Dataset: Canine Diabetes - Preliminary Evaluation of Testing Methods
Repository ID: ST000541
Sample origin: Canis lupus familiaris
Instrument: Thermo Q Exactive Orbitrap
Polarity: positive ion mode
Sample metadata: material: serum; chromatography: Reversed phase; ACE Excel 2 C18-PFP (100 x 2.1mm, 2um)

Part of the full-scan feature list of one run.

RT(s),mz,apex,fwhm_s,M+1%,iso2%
46,186.123,2.3e5,3,-,-
46,266.159,1.8e5,1,-,-
46,252.133,1.8e5,1,-,-
46,363.130,4.3e5,2,-,-
46,235.140,1.0e6,1,-,-
46,156.042,9.7e5,1,-,-
46,305.113,5.7e5,1,-,-
46,358.207,5.2e5,1,-,-
46,144.992,3.4e5,3,-,-
46,191.150,2.5e5,1,-,-
46,306.212,9.7e5,1,15,-
46,315.163,9.5e5,1,-,-
46,373.180,7.3e5,2,13,-
46,164.128,6.6e5,1,-,-
46,308.217,5.6e5,1,20,-
46,173.055,5.2e5,2,-,-
46,305.218,2.4e5,1,-,-
46,186.073,2.0e5,2,-,-
46,220.066,1.2e6,2,-,-
46,210.016,8.2e5,2,8,-
46,217.129,2.7e5,1,-,-
46,341.148,2.6e5,2,-,-
46,385.112,2.5e5,1,-,-
46,140.043,2.3e5,1,-,-
47,75.044,1.3e6,2,-,-
47,149.026,8.7e5,3,-,-
47,351.197,6.0e5,1,15,-
47,177.099,5.9e5,2,-,-
47,201.983,5.1e5,3,-,-
47,281.206,3.4e5,1,-,-
47,309.128,3.2e5,3,-,-
47,237.038,2.4e5,2,-,-
47,395.161,1.9e5,1,-,-
47,172.956,1.9e5,2,-,-
47,296.047,1.8e5,1,-,-
47,191.066,1.7e5,2,-,-
47,119.034,8.5e5,2,-,-
47,113.071,7.7e5,2,-,-
47,173.042,7.5e5,2,-,-
47,74.023,3.6e5,2,-,-
47,70.065,3.6e5,2,-,-
47,273.120,2.8e5,1,-,-
47,130.097,2.7e5,2,-,-
47,306.096,2.5e5,1,-,-
47,137.044,2.0e5,2,-,-
47,75.026,1.9e5,2,-,-
47,91.039,1.8e5,2,-,-
47,177.007,1.2e6,2,-,-
47,133.097,3.4e5,2,-,-
47,208.081,3.0e5,2,-,-
47,269.053,2.6e5,1,-,-
47,143.106,2.6e5,10,-,-
47,105.026,2.1e5,1,-,-
47,182.950,2.0e5,1,-,-
47,334.207,1.8e5,1,-,-
47,90.526,1.1e6,1,-,-
47,112.028,7.3e5,1,-,-
47,95.523,4.8e5,1,-,-
47,192.979,3.1e5,1,-,-
47,156.036,2.2e5,1,-,-
47,102.091,2.1e5,6,-,-
47,372.093,1.9e5,1,-,-
47,321.078,1.8e5,2,-,-
47,310.112,8.5e5,3,-,-
47,203.015,7.9e5,2,-,-
47,122.032,4.7e5,2,-,-
47,238.991,3.9e5,2,-,-
47,219.083,3.4e5,2,-,-
47,104.528,2.5e5,2,-,-
47,153.012,2.4e5,1,-,-
47,160.964,1.9e5,1,-,-
47,248.946,1.8e5,2,-,-
47,73.088,1.8e5,2,-,-
47,107.031,1.8e5,1,-,-
48,145.026,1.1e6,1,-,-
48,224.048,3.6e5,1,-,-
48,139.531,2.4e5,2,-,-
48,203.138,2.2e5,2,-,-
48,230.063,1.7e5,2,-,-
48,332.094,3.3e5,2,-,-
48,289.045,3.2e5,1,-,-
48,168.043,3.2e5,1,-,-
48,138.024,2.6e5,2,-,-
48,137.527,1.2e6,2,-,-
48,178.024,1.1e6,1,-,-
48,131.056,1.0e6,2,-,-
48,160.048,9.0e5,2,-,-
48,148.038,5.2e5,2,-,-
48,352.243,5.2e5,1,-,-
48,73.040,4.6e5,2,-,-
48,243.003,4.3e5,2,-,-
48,148.096,3.8e5,2,-,-
48,355.041,3.3e5,1,-,-
48,223.045,3.2e5,1,-,-
48,231.083,3.0e5,1,-,-
48,401.047,2.1e5,1,-,-
48,182.030,2.1e5,1,-,-
48,186.011,2.1e5,1,-,-
48,125.095,2.0e5,3,-,-
48,178.089,7.7e5,2,-,-
48,113.032,6.4e5,2,-,-
48,317.095,4.7e5,2,-,-
48,227.060,4.3e5,1,-,-
48,99.019,3.9e5,2,-,-
48,336.067,2.5e5,1,-,-
48,88.521,2.4e5,3,-,-
48,149.034,2.4e5,1,-,-
48,257.547,2.2e5,1,-,-
48,268.056,2.2e5,1,-,-
48,222.096,2.1e5,2,-,-
49,105.104,5.4e5,2,-,-
49,88.076,4.3e5,12,-,-
49,114.055,3.6e5,8,-,-
49,88.050,2.1e5,1,-,-
49,128.076,2.0e5,2,-,-
49,230.072,1.9e5,1,-,-
49,191.102,1.3e6,3,-,-
49,189.022,5.4e5,2,-,-
49,377.038,4.7e5,2,-,-
49,204.086,3.5e5,3,-,-
49,237.107,3.2e5,1,-,-
49,161.092,2.7e5,2,-,-
49,190.042,2.6e5,1,-,-
49,105.067,2.6e5,1,-,-
49,181.538,2.6e5,1,-,-
49,271.068,2.3e5,2,-,-
49,347.077,2.0e5,1,-,-
49,188.091,1.8e5,1,-,-
49,146.081,1.4e6,4,-,-
49,225.107,3.2e5,2,-,-
49,361.062,3.1e5,2,-,-
49,152.047,6.4e5,2,-,-
49,177.086,3.7e5,2,-,-
49,151.027,3.3e5,3,-,-
49,229.070,3.1e5,1,-,-
49,135.084,3.0e5,2,-,-
49,271.056,2.7e5,2,-,-
49,238.091,2.3e5,1,-,-
49,263.992,2.2e5,2,-,-
49,157.122,2.1e5,1,-,-
49,141.091,1.9e5,2,-,-
49,111.081,1.8e5,1,-,-
49,81.033,1.3e6,2,-,-
49,147.065,1.0e6,5,-,-
49,407.071,3.0e5,2,-,-
49,83.049,2.9e5,3,-,-
49,125.023,2.9e5,1,-,-
49,162.112,1.9e5,1,-,-
49,212.548,1.7e5,1,-,-
49,111.044,1.1e6,3,-,-
49,264.999,1.0e6,3,-,-
49,274.068,9.5e5,2,30,-
49,413.095,7.4e5,2,-,-
49,266.123,5.6e5,2,-,-
49,143.543,3.4e5,1,-,-
49,99.055,3.3e5,102,-,-
49,213.567,2.9e5,2,-,-
49,142.061,2.8e5,1,-,-
49,353.101,2.6e5,2,-,-
49,383.062,2.6e5,2,-,-
49,382.054,2.4e5,2,-,-
49,373.107,2.3e5,1,-,-
49,91.027,2.1e5,1,-,-
49,419.039,1.8e5,1,-,-
49,154.016,1.7e5,1,-,-
50,226.055,6.4e5,4,-,-
50,74.060,5.2e5,17,-,-
50,204.562,5.0e5,2,-,-
50,156.026,3.8e5,2,-,-
50,307.099,3.0e5,2,-,-
50,246.181,2.9e5,1,-,-
50,214.065,2.9e5,1,-,-
50,193.054,2.7e5,2,-,-
50,224.112,2.0e5,2,-,-
50,152.544,1.9e5,1,-,-
50,134.044,1.1e6,2,-,-
50,192.035,1.0e6,2,22,-
50,87.044,6.0e5,6,-,-
50,111.055,5.5e5,2,-,-
50,74.071,3.4e5,2,-,-
50,141.036,3.3e5,3,-,-
50,139.519,2.7e5,2,-,-
50,192.046,2.5e5,4,-,-
50,184.550,5.5e5,3,18,-
50,132.035,4.9e5,3,-,-
50,204.029,4.1e5,2,-,-
50,243.183,3.1e5,2,-,-
50,127.075,2.7e5,11,-,-
50,254.971,2.5e5,2,-,-
50,177.041,2.2e5,2,-,-
50,252.085,1.9e5,1,-,-
50,249.027,1.2e6,4,-,-
50,231.010,6.7e5,3,-,-
50,183.105,6.0e5,4,-,-
50,133.049,5.3e5,6,-,-
50,166.078,4.5e5,3,-,-
50,183.051,3.4e5,2,-,-
50,160.034,7.7e5,2,-,-
50,205.081,6.9e5,2,-,-
50,71.073,2.4e5,2,-,-
